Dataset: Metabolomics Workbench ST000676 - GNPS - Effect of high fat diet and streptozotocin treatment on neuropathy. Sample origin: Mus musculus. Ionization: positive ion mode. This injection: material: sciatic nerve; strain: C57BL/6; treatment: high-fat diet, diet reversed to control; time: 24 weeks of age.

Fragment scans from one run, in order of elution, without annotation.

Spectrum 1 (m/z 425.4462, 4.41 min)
strong (>30%): 338.342 348.328 425.451
medium (5-30%): 59.063 88.113 102.126 110.060 138.056 297.295 298.313 308.333 324.321 350.339 352.358 365.260 365.337 366.335 367.366 378.338 407.385 408.398
weak (<5%): 407.374

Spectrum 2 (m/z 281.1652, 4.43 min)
strong (>30%): 149.022 150.026 151.028
medium (5-30%): 206.091 207.091 281.166
weak (<5%): 93.032 121.028 122.030 123.033 205.088

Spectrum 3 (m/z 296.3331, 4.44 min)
strong (>30%): 149.023
medium (5-30%): 205.085 279.159 296.331
weak (<5%): 121.029

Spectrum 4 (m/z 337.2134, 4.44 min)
strong (>30%): 59.062 337.216
weak (<5%): 279.083

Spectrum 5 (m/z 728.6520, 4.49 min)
strong (>30%): 338.377 391.286
medium (5-30%): 149.022 167.035 279.162 338.337 728.661
weak (<5%): 113.135 261.155 284.332

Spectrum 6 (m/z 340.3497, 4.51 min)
strong (>30%): 254.284 298.308
medium (5-30%): 280.299 284.292 323.321
weak (<5%): 270.314 296.294 305.311

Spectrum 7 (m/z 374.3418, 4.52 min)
strong (>30%): 374.340
medium (5-30%): 339.276
weak (<5%): 88.110 121.085 129.048 163.078 181.112 338.343 357.219 357.288

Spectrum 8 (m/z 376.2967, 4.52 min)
strong (>30%): 376.301
medium (5-30%): 256.960 341.276 341.303 341.319 359.316 359.358
weak (<5%): 88.113 125.099 253.177 256.952 256.977 280.296 358.360

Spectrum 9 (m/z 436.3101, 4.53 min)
strong (>30%): 149.022 376.288 391.284 419.311
medium (5-30%): 167.037 279.161 372.275 374.269
weak (<5%): 71.088 85.102 98.975 107.084 127.156 293.180 374.287 377.128 378.364 419.362

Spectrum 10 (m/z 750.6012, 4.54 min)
strong (>30%): 413.265
medium (5-30%): 750.594
weak (<5%): 301.141 354.419 413.374

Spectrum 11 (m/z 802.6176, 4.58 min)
strong (>30%): 254.286 330.302 473.321 802.615
medium (5-30%): 328.357 417.247 490.334 617.518 687.631 784.596
weak (<5%): 326.333 327.339 329.308 329.353 330.364 337.285 361.195 419.270 474.321 476.329 784.580 785.460

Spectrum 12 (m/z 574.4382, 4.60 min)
strong (>30%): 102.128 574.439
medium (5-30%): 417.257 473.317
weak (<5%): 60.084 101.107 149.023 279.160 305.133 361.192 572.612

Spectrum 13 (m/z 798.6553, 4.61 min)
strong (>30%): 326.342 798.653
medium (5-30%): 361.193 417.254 473.318

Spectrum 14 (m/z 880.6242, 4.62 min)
strong (>30%): 473.318 695.500
medium (5-30%): 361.194 417.256 490.346 880.625

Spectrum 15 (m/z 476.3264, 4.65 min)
strong (>30%): 476.327
medium (5-30%): 250.071 306.137 307.139 308.136 362.198 363.198 364.204 419.260 420.262
weak (<5%): 249.076 251.073 252.075 252.101 305.128 361.183 364.171 418.262 435.383 435.399 459.268 459.410

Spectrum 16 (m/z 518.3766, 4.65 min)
strong (>30%): 361.193 417.257 473.319 518.376
medium (5-30%): 305.127
weak (<5%): 249.068

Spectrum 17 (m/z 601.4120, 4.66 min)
strong (>30%): 129.102 601.411
medium (5-30%): 87.056
weak (<5%): 426.322 455.337 471.164 473.289 476.012 495.311

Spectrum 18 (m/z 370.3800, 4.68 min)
strong (>30%): 59.062 312.326 370.380
medium (5-30%): 282.314 352.377
weak (<5%): 88.115 310.305 335.342 353.325 353.352

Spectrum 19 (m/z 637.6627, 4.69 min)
strong (>30%): 326.342 621.308
medium (5-30%): 509.186 565.244 620.487 637.668
weak (<5%): 215.141 279.115 299.311 300.326 312.326 326.293 335.182 340.395 453.121 602.475

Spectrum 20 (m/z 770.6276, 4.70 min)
strong (>30%): 298.310 770.630
medium (5-30%): 298.346 417.257 473.320
weak (<5%): 297.372 361.193 474.318 655.561

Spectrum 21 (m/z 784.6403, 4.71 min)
strong (>30%): 417.255 473.317 784.641
medium (5-30%): 361.194
weak (<5%): 312.328 312.362 366.409 489.304

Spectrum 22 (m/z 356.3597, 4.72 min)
strong (>30%): 356.357
medium (5-30%): 59.062 280.300 298.311 338.340 339.342
weak (<5%): 60.045 71.050 88.113 114.090 254.284 268.301 296.332 338.379

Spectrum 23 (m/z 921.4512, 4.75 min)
strong (>30%): 643.296 921.445
medium (5-30%): 301.143
weak (<5%): 300.326 301.332 622.328

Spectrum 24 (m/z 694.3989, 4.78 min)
strong (>30%): 579.538 694.404
weak (<5%): 74.096 414.276 416.284 593.345 676.553 677.505

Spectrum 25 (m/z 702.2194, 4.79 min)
strong (>30%): 355.071 371.108 702.214
medium (5-30%): 223.065 267.004 281.050 284.326 341.014 341.029 429.090 445.122 667.183
weak (<5%): 149.019 296.334 297.075 297.092 391.289 427.739 503.127 643.287 685.162 685.216

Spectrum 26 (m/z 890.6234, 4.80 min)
strong (>30%): 270.315 890.622
weak (<5%): 495.330 505.231

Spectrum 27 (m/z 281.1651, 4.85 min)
strong (>30%): 149.022 150.025 151.028 281.165
medium (5-30%): 205.086 206.088 207.092
weak (<5%): 121.029 122.029 123.031

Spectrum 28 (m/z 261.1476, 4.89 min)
strong (>30%): 98.973 140.001 159.001 261.145
medium (5-30%): 95.084 98.985 99.979 124.113 124.122 140.019 141.003 159.999 178.063 197.074

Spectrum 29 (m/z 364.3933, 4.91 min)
strong (>30%): 364.396
weak (<5%): 57.073 81.069 86.076 97.105 150.019 151.093 151.114 252.054 270.314 290.289 295.191 311.270 322.307 322.903 329.241 346.354 347.193 347.274 347.310 347.336

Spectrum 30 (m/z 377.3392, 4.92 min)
strong (>30%): 377.341
medium (5-30%): 217.054 256.965 342.314 360.359
weak (<5%): 57.069 58.065 59.064 98.975 99.089 99.103 111.006 160.995 214.956 261.046 295.199 303.195 317.030 342.281 360.334
